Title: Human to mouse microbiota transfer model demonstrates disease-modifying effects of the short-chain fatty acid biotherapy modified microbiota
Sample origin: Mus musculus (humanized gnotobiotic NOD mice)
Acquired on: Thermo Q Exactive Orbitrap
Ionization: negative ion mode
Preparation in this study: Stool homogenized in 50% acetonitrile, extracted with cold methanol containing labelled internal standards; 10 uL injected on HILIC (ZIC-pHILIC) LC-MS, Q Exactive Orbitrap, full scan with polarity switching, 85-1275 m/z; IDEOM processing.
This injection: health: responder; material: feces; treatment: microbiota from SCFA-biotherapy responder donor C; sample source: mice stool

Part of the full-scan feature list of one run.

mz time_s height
106.041 16 1.1e6
106.041 32 8.0e5
106.041 57 1.4e6
107.036 57 2.8e5
106.041 70 1.4e6
109.041 70 2.6e5
106.041 106 1.3e6
106.041 155 1.8e6
109.041 155 6.3e5
107.036 155 5.9e5
121.052 155 4.5e5
163.062 155 4.2e5
132.057 155 4.0e5
136.052 155 3.8e5
145.052 155 3.2e5
148.052 155 3.1e5
122.036 155 2.7e5
120.057 155 2.5e5
487.305 176 8.2e5
713.474 176 2.6e5
865.501 183 1.3e6
815.497 183 4.0e5
509.250 184 6.4e5
326.225 184 3.0e5
641.501 184 3.0e5
740.515 185 5.7e5
588.468 186 7.7e5
866.504 186 7.2e5
602.445 186 5.9e5
505.335 186 5.4e5
633.510 186 4.9e5
468.305 186 3.7e5
555.442 186 3.5e5
653.509 187 2.1e6
616.461 187 1.8e6
738.508 187 1.7e6
574.453 187 1.3e6
489.276 187 1.0e6
461.751 187 9.0e5
629.479 187 4.5e5
509.750 187 4.5e5
778.527 187 3.1e5
367.357 187 2.5e5
552.463 188 2.2e6
566.479 188 1.5e6
714.509 188 9.2e5
577.482 188 8.6e5
824.512 188 6.3e5
589.443 188 5.3e5
426.301 188 4.9e5
551.467 188 3.5e5
576.471 189 6.8e5
460.347 189 6.5e5
549.452 189 3.9e5
453.359 190 1.1e6
553.342 190 1.0e6
527.304 190 1.0e6
625.477 190 9.9e5
538.447 190 8.5e5
286.223 190 7.7e5
617.465 190 7.7e5
315.643 190 6.6e5
467.309 190 2.5e6
609.475 190 1.6e6
537.319 190 1.6e6
536.307 190 1.5e6
582.346 190 9.6e5
547.304 190 7.9e5
591.463 191 1.6e6
463.289 191 1.4e6
573.452 191 1.3e6
338.315 191 9.1e5
96.970 191 7.3e5
484.317 192 2.5e6
461.249 192 1.7e6
510.291 192 1.6e6
94.980 192 1.5e6
506.258 192 1.3e6
431.315 192 1.2e6
429.373 193 2.7e6
325.184 193 2.4e6
549.320 193 2.3e6
403.358 193 1.7e6
505.299 193 1.6e6
538.321 193 1.1e6
365.342 196 2.3e6
479.283 196 2.1e6
439.285 196 2.0e6
415.358 196 1.9e6
285.270 197 2.6e6
401.269 221 2.6e6
321.207 221 2.6e6
349.238 223 2.4e6
555.320 225 2.3e6
521.456 227 2.7e6
235.170 227 2.6e6
415.282 227 2.3e6
259.207 228 2.1e6
687.329 229 2.7e6
379.142 230 2.5e6
